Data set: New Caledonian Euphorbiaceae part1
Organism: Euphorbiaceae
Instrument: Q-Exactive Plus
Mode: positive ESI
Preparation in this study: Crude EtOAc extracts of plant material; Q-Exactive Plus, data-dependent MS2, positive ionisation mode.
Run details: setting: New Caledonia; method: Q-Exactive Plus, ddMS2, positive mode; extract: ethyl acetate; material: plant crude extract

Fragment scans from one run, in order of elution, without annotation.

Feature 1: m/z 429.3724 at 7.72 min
m/z 81.0702:277 95.0857:593 107.0856:383 109.1012:404 121.1011:436 125.0959:875 135.1166:746 153.1270:999 177.1634:286 429.3710:348

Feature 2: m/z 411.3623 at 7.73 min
m/z 81.0703:678 95.0859:836 107.0857:707 109.1014:687 121.1012:735 135.1168:999 149.1325:450 163.1480:496 177.1636:535 203.1793:475

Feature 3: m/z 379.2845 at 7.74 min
m/z 93.0703:199 105.0703:54 107.0858:403 121.0649:129 133.1012:511 135.1168:213 161.0960:513 179.1066:999 180.1103:51 197.1167:46

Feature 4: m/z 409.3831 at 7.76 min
m/z 69.0704:354 81.0703:637 95.0859:999 107.0857:464 109.1014:901 121.1013:552 123.1169:506 135.1168:527 137.1324:394 149.1324:542

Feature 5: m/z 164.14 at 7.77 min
m/z 72.9376:215 90.9481:79 99.9483:20 107.0857:38 113.9638:822 115.9430:20 131.9742:194 133.9536:17 140.9842:18 164.1432:999

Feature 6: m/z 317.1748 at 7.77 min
m/z 55.0549:191 147.0803:999 159.0802:193 161.0595:349 173.0596:755 175.0752:912 187.0751:520 189.0906:201 201.0908:237 317.1747:726

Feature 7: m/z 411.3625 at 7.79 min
m/z 81.0703:716 95.0859:999 107.0858:314 109.1014:475 121.1013:339 123.1169:307 135.1168:304 137.1324:510 149.1323:315 411.3632:315

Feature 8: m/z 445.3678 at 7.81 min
m/z 81.0703:525 95.0859:999 107.0857:446 109.1014:711 121.1015:441 133.1014:395 135.1167:508 149.1322:410 153.1271:552 165.0909:393

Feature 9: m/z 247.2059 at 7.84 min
m/z 95.0860:641 107.0859:295 109.1015:439 121.1015:362 123.0807:818 159.1169:359 173.1327:523 175.1483:597 229.1952:999 247.2060:552

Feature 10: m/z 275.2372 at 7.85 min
m/z 81.0704:364 95.0860:739 107.0859:417 109.1015:539 121.1014:533 123.0807:550 149.1325:387 187.1483:373 257.2263:999 275.2371:386

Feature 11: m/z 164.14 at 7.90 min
m/z 72.9376:235 90.9480:76 99.9483:25 107.0858:27 113.9638:856 115.9430:25 131.9742:177 135.1040:18 164.1432:999

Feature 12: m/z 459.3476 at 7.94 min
m/z 69.0705:289 81.0704:291 95.0860:364 107.0859:113 109.1016:267 121.1014:188 123.1171:119 135.1171:103 165.0911:999 205.1226:150

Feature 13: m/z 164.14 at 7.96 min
m/z 64.0828:20 72.9376:189 90.9480:52 99.9482:19 107.0858:29 113.9638:690 115.9431:19 122.0713:15 131.9742:137 164.1432:999

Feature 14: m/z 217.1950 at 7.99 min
m/z 95.0858:447 105.0701:255 107.0857:363 109.1014:523 119.0856:310 121.1012:316 133.1011:331 147.1167:500 161.1323:528 217.1948:999

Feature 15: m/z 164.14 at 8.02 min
m/z 63.9465:18 72.9377:120 90.9481:38 107.0858:22 113.9639:450 115.9429:14 122.0714:20 131.9742:90 135.1040:12 164.1433:999

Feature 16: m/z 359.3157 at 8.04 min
m/z 57.0706:999 67.0549:231 69.0706:171 71.0862:867 81.0704:356 83.0859:216 85.1017:520 95.0860:582 97.1016:226 109.1014:274

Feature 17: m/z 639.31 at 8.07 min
m/z 283.2622:104 311.2933:102 474.2354:221 486.2368:107 550.2897:74 559.2694:95 560.2726:999 561.2757:404 588.2668:210 589.2703:95

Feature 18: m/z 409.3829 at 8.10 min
m/z 81.0703:562 95.0858:999 107.0858:320 109.1014:866 121.1013:417 123.1168:389 135.1167:285 137.1324:571 149.1324:291 229.1948:278

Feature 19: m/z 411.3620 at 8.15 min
m/z 81.0703:817 95.0857:999 107.0856:580 109.1012:859 121.1011:550 135.1167:465 147.1165:436 149.1321:415 163.1478:968 411.3613:424

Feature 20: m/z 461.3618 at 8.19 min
m/z 57.0705:406 69.0704:981 81.0702:961 83.0859:821 95.0858:999 97.1013:474 109.1012:628 123.1167:430 139.0753:569 165.0905:763

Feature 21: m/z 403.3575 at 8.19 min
m/z 81.0703:271 95.0859:999 109.1014:797 111.0807:322 121.1014:292 123.1169:287 135.1169:302 149.1324:290 205.1950:475 283.2631:526

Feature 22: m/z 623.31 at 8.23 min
m/z 460.2218:58 461.2290:130 462.2357:167 474.2376:55 534.2551:135 561.2883:73 562.2895:999 563.2924:342 594.2767:100 623.3135:154

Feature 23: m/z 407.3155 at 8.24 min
m/z 81.0704:111 93.0703:226 95.0858:154 107.0858:451 109.1014:135 121.0649:141 133.1012:526 135.1168:237 161.0960:483 179.1065:999

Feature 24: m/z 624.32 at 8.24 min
m/z 461.2276:85 462.2335:131 463.2392:126 535.2579:129 561.2861:46 562.2908:129 563.2924:999 564.2952:249 595.2808:90 624.3156:128

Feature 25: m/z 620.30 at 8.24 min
m/z 459.2170:65 460.2243:81 461.2332:143 473.2339:52 487.2509:32 505.2180:26 533.2511:112 561.2859:999 575.2651:27 593.2730:92

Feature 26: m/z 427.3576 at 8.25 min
m/z 81.0704:564 95.0859:999 107.0859:650 109.1015:925 121.1014:612 135.1169:521 149.1324:828 161.1325:480 163.1483:508 177.1640:381

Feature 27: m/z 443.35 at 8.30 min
m/z 81.0703:336 95.0858:947 107.0857:373 109.1013:999 121.1012:396 123.1169:328 135.1167:439 149.1323:364 163.1478:227 205.1950:360

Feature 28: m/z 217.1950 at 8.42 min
m/z 81.0704:249 95.0859:782 107.0858:517 109.1014:596 121.1013:424 123.1170:261 147.1167:391 159.1167:331 161.1326:634 217.1949:999

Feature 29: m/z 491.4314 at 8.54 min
m/z 57.0342:59 57.0706:999 59.0499:630 69.0705:57 71.0861:871 81.0702:38 83.0858:39 85.1016:491 97.1013:41 117.0909:38

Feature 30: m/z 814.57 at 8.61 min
m/z 435.2539:25 447.2161:45 461.2334:66 462.2375:60 507.2789:85 508.2799:33 534.2630:244 535.2702:999 536.2736:480 537.2770:45

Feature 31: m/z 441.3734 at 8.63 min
m/z 81.0703:323 95.0860:673 109.1014:614 119.0856:999 121.1014:386 123.1166:299 135.1165:334 149.1329:297 405.3537:334 423.3631:780

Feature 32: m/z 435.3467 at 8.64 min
m/z 93.0702:177 105.0703:48 107.0857:375 121.0648:122 133.1011:456 135.1167:156 153.0543:70 161.0959:445 179.1064:999 180.1099:67

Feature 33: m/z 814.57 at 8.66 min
m/z 435.2551:23 447.2175:49 461.2323:74 462.2370:49 507.2780:78 508.2796:41 534.2626:225 535.2698:999 536.2733:484 537.2777:47

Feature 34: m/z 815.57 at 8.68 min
m/z 448.2207:39 461.2331:43 462.2376:94 463.2389:29 507.2845:48 508.2805:84 534.2630:119 535.2691:707 536.2735:999 537.2770:301

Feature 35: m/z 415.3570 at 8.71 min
m/z 69.0705:179 81.0704:266 95.0859:827 107.0858:253 109.1014:999 121.1014:306 123.1168:207 135.1167:205 149.0208:190 149.1322:189

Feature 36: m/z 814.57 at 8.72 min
m/z 435.2523:25 447.2193:42 461.2335:71 462.2381:60 507.2778:89 508.2803:36 534.2628:251 535.2704:999 536.2739:498 537.2770:48

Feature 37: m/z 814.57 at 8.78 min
m/z 64.0218:32 447.2163:43 461.2343:77 462.2377:50 507.2778:78 508.2787:42 534.2630:247 535.2706:999 536.2740:478 537.2760:46

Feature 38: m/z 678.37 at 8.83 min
m/z 460.2245:119 461.2313:201 462.2369:95 533.2556:225 534.2589:99 593.2751:178 617.3491:999 618.3520:764 619.3577:93 678.3736:294

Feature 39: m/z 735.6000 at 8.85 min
m/z 58.0657:89 144.1017:189 236.1488:999 237.1522:118 456.3671:168 457.3713:67 474.3785:321 475.3816:125 478.3525:61 496.3629:99

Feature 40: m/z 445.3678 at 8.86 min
m/z 57.0705:456 69.0704:539 71.0860:338 83.0859:386 95.0858:286 97.1015:290 139.0751:527 165.0543:247 177.0907:999 179.0699:289

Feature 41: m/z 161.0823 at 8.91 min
m/z 68.0501:150 79.0297:216 93.0452:281 105.0703:184 119.0857:145 120.0559:692 121.0638:546 133.1015:111 134.0715:170 161.0824:999

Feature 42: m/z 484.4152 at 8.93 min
m/z 69.0704:728 81.0704:849 93.0703:502 95.0860:631 107.0858:592 109.1015:419 110.0967:999 119.0858:318 121.1015:384 135.1165:342

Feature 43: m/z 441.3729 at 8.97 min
m/z 69.0704:413 81.0703:530 95.0859:999 107.0857:605 109.1014:958 121.1014:595 123.1169:452 135.1169:560 137.1325:340 149.1326:334

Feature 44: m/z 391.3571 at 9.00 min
m/z 57.0705:296 71.0861:260 125.0597:999 139.0751:470 143.0701:199 149.0232:209 153.0908:336 167.1065:289 181.1220:246 391.3567:275

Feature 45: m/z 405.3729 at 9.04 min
m/z 57.0706:467 71.0861:347 139.0752:999 151.1117:332 167.1065:448 181.1221:779 195.1378:712 209.1535:572 223.1691:350 405.3730:495

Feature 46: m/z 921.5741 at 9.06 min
m/z 519.2391:169 537.2502:272 549.2504:281 565.2450:999 566.2473:180 583.2550:289 593.2396:547 594.2425:122 625.2655:425 643.2763:159

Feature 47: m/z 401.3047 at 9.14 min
m/z 81.0703:239 95.0858:300 109.1013:158 137.0595:133 149.0958:182 163.1113:159 165.0908:999 177.0909:231 191.1064:150 205.1223:88

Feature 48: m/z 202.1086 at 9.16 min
m/z 79.0295:49 93.0452:41 120.0558:155 121.0637:38 134.0712:34 159.1165:38 161.0821:999 162.0883:39 179.0925:43 202.1093:112

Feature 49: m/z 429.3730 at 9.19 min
m/z 57.0706:194 71.0861:158 85.1016:84 95.0859:72 149.0960:119 163.1116:162 165.0909:999 177.0908:126 191.1066:144 205.1222:127

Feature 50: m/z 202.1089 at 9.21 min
m/z 79.0297:34 93.0452:57 120.0558:145 121.0639:41 134.0718:34 145.1010:28 161.0822:999 162.0874:39 179.0925:57 202.1092:103

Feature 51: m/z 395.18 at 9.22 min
m/z 69.0704:38 81.0703:40 95.0859:37 98.0967:999 109.1014:33 145.1011:40 147.1169:36 182.1539:158 311.1169:467 312.1200:41

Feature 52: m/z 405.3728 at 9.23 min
m/z 57.0706:245 71.0861:220 93.0702:483 95.0858:394 111.0806:330 139.0752:999 153.0909:447 167.1065:322 181.1220:260 405.3719:290

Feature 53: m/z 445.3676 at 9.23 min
m/z 57.0705:794 69.0704:999 71.0860:573 81.0703:539 83.0859:833 95.0858:558 97.1014:560 109.1014:354 139.0752:999 165.0907:565

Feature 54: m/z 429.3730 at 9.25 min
m/z 57.0706:187 71.0861:147 85.1016:77 149.0960:115 163.1117:168 165.0909:999 166.0943:60 177.0909:147 191.1065:125 205.1222:144

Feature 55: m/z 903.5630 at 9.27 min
m/z 493.2592:144 503.2442:582 504.2472:150 521.2548:380 537.2494:761 538.2570:999 539.2610:139 547.2341:212 565.2449:638 566.2476:154

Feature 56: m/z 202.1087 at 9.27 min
m/z 79.0296:56 93.0452:58 120.0558:175 121.0639:41 134.0714:41 161.0821:999 162.0869:47 175.0982:33 179.0923:47 202.1091:142

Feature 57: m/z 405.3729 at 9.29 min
m/z 71.0861:263 93.0703:476 95.0859:369 111.0807:312 139.0753:999 153.0910:475 167.1066:300 181.1224:335 195.1382:233 405.3730:343

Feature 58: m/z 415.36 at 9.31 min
m/z 57.0706:95 71.0862:66 135.0806:38 149.0961:63 150.0676:140 151.0754:999 163.0755:42 177.0910:231 191.1067:222 205.1223:81

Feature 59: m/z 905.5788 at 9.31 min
m/z 504.2477:152 538.2556:287 539.2610:222 566.2490:169 567.2604:939 568.2634:171 595.2558:191 626.2738:287 627.2813:999 628.2849:164

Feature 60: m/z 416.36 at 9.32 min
m/z 57.0706:60 71.0861:38 149.0960:31 150.0676:215 151.0754:999 152.0793:94 177.0910:152 191.1067:238 205.1221:61 416.3648:59

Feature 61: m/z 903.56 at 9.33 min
m/z 493.2630:161 503.2441:728 504.2484:158 521.2548:423 537.2498:787 538.2571:999 539.2615:153 547.2335:219 565.2446:678 566.2488:174

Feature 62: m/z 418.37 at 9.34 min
m/z 57.0706:29 150.0677:234 151.0755:999 152.0788:549 153.0813:77 164.0833:31 177.0912:44 178.0945:53 191.1067:173 192.1101:171

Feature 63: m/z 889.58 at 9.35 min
m/z 486.2400:256 504.2488:340 516.2483:351 531.2402:569 532.2429:999 533.2462:316 550.2541:266 559.2341:293 560.2379:550 592.2639:270

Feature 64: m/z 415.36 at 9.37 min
m/z 57.0706:59 71.0862:49 135.0804:35 150.0677:82 151.0755:999 152.0795:31 165.0912:30 177.0912:248 191.1068:249 205.1223:103

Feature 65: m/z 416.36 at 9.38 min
m/z 57.0706:37 150.0675:175 151.0753:999 152.0793:92 177.0909:144 178.0943:29 191.1066:245 192.1103:29 205.1222:62 416.3644:43

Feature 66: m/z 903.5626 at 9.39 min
m/z 493.2621:157 503.2441:744 504.2485:175 521.2548:429 537.2499:796 538.2568:999 547.2346:283 565.2448:755 566.2479:184 607.2558:165

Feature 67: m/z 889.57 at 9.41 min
m/z 486.2385:246 504.2473:324 516.2469:340 531.2387:552 532.2420:999 533.2452:299 550.2525:255 559.2334:274 560.2369:507 592.2627:289

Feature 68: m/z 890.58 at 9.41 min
m/z 504.2477:336 516.2466:307 531.2393:301 532.2418:999 533.2451:899 550.2517:301 560.2365:452 561.2398:537 592.2626:281 593.2668:304

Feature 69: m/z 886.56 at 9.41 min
m/z 475.2101:93 485.2334:216 503.2439:338 515.2438:327 521.2593:102 531.2390:999 549.2493:238 559.2336:530 591.2597:329 609.2700:134

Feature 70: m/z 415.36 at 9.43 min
m/z 57.0706:52 69.0705:31 71.0861:39 150.0676:136 151.0754:999 152.0827:50 165.0912:31 177.0910:226 191.1067:234 205.1225:80

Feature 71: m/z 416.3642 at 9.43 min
m/z 57.0706:34 150.0676:214 151.0754:999 152.0817:92 164.0830:27 177.0910:106 178.0946:24 191.1068:228 205.1219:46 416.3651:63

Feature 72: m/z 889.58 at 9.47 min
m/z 486.2389:265 504.2478:345 516.2476:319 531.2386:491 532.2422:999 533.2454:303 550.2523:235 559.2336:266 560.2366:549 592.2631:328

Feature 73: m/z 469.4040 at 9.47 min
m/z 81.0703:99 95.0859:149 107.0858:106 109.1013:125 121.1012:135 135.1168:186 177.1634:153 289.2521:84 315.2679:379 469.4037:999

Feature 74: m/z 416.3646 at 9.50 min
m/z 57.0706:31 71.0862:25 135.0808:27 150.0675:235 151.0753:999 152.0812:98 177.0911:127 191.1065:236 205.1226:49 416.3632:67

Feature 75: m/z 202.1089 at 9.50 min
m/z 79.0296:52 93.0453:50 120.0558:174 121.0637:39 134.0711:43 145.1013:38 161.0822:999 162.0870:48 179.0925:48 202.1096:140

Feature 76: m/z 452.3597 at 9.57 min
m/z 64.0768:606 186.0644:822 187.0358:622 226.8926:52 308.8102:47 312.2504:53 318.7932:60 334.8059:52 336.8007:55 452.3613:999

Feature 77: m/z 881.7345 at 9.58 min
m/z 186.0645:179 187.0358:71 452.3611:999 453.3315:127 453.3685:74 454.3345:22

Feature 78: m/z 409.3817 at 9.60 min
m/z 81.0701:709 95.0856:999 107.0854:201 109.1011:436 121.1008:239 123.1165:343 135.1163:239 137.1321:821 141.0540:491 142.0575:201

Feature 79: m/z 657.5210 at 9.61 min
m/z 66.0111:126 80.0234:100 95.0862:63 148.0856:133 167.2113:55 353.2454:114 456.3715:68 657.5187:999

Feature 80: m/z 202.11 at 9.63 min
m/z 79.0292:47 93.0449:41 120.0555:181 121.0634:51 134.0711:33 161.0816:999 162.0862:45 179.0922:42 186.1034:48 202.1081:131

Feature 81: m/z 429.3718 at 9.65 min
m/z 57.0706:179 71.0861:146 85.1016:73 149.0961:109 163.1116:159 165.0909:999 175.1116:76 177.0909:134 191.1067:130 205.1224:136

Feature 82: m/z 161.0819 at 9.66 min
m/z 68.0499:121 79.0295:221 80.0373:105 93.0450:226 105.0699:89 119.0856:74 120.0556:577 121.0635:509 134.0714:181 161.0820:999

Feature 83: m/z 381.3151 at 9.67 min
m/z 81.0702:196 95.0859:362 109.1013:322 123.1169:265 137.1325:265 161.0958:392 163.1115:999 175.1116:235 189.1271:440 381.3145:554

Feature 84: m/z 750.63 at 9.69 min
m/z 57.0704:7 93.0703:7 95.0860:10 119.0853:7 121.1012:7 187.1486:7 326.8706:7 353.2364:8 408.7428:7 750.6287:999

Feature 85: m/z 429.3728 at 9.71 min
m/z 57.0706:180 71.0861:134 85.1016:72 149.0961:96 163.1116:146 164.0831:87 165.0910:999 177.0910:123 191.1066:135 205.1222:129

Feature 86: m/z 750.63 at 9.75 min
m/z 81.0698:6 93.0704:7 95.0862:8 109.1014:9 119.0859:7 269.2494:7 353.2263:8 436.1090:6 465.3552:9 750.6292:999

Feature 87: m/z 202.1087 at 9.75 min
m/z 79.0295:51 93.0450:66 119.0606:35 120.0556:171 121.0637:38 134.0712:41 161.0819:999 162.0869:38 179.0922:65 202.1090:142

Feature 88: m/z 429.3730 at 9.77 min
m/z 57.0706:203 71.0861:150 85.1016:80 149.0959:101 163.1116:154 164.0830:72 165.0909:999 177.0909:146 191.1066:132 205.1222:130

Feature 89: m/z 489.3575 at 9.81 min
m/z 64.0785:619 95.0857:999 119.0855:505 135.1168:486 173.1322:519 187.1480:958 189.1634:721 191.1788:587 217.1586:711 443.3513:792

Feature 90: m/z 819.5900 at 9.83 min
m/z 81.0704:34 95.0859:30 187.0364:525 575.8501:29 585.9161:31 654.5305:41 655.4325:39 655.5422:999 656.5436:213 819.5859:125

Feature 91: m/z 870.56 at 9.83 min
m/z 459.2173:166 460.2239:75 461.2314:38 492.2526:45 519.2386:96 531.2391:73 532.2453:47 533.2545:999 592.2676:338 593.2755:891

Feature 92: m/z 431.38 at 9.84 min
m/z 57.0706:84 71.0861:58 163.1116:42 164.0831:368 165.0909:999 166.0942:285 167.0703:53 205.1221:112 206.1255:43 431.3831:44

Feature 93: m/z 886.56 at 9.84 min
m/z 475.2115:327 503.2443:931 521.2590:395 531.2391:999 547.2335:340 548.2411:300 549.2495:968 559.2339:560 591.2602:604 609.2701:769

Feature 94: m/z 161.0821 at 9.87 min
m/z 68.0501:123 79.0295:228 80.0372:77 93.0451:260 105.0702:126 119.0857:101 120.0557:595 121.0637:491 134.0712:182 161.0821:999

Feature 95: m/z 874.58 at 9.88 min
m/z 460.2220:114 461.2263:138 533.2550:338 534.2580:858 535.2610:879 536.2640:177 593.2731:425 594.2781:999 595.2817:955 596.2842:216

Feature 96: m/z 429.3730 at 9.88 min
m/z 57.0706:158 71.0861:136 85.1017:72 149.0960:99 163.1116:148 164.0832:85 165.0910:999 177.0909:135 191.1065:131 205.1223:136

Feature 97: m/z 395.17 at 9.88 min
m/z 57.0705:30 64.0207:61 81.0703:30 95.0858:40 98.0968:999 109.1014:29 182.1538:165 311.1171:520 312.1205:42 395.1741:36

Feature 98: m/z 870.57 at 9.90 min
m/z 459.2176:152 460.2245:63 461.2321:31 492.2527:40 519.2389:77 531.2400:45 532.2460:40 533.2550:999 592.2681:353 593.2760:959

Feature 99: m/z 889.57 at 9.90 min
m/z 503.2438:542 504.2481:777 531.2389:531 532.2426:909 549.2485:663 550.2534:999 551.2579:436 560.2370:575 592.2634:653 610.2737:851

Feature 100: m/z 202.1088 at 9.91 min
m/z 79.0295:53 93.0452:55 119.0607:32 120.0558:187 121.0634:36 134.0714:44 161.0821:999 162.0880:50 179.0928:62 202.1087:143
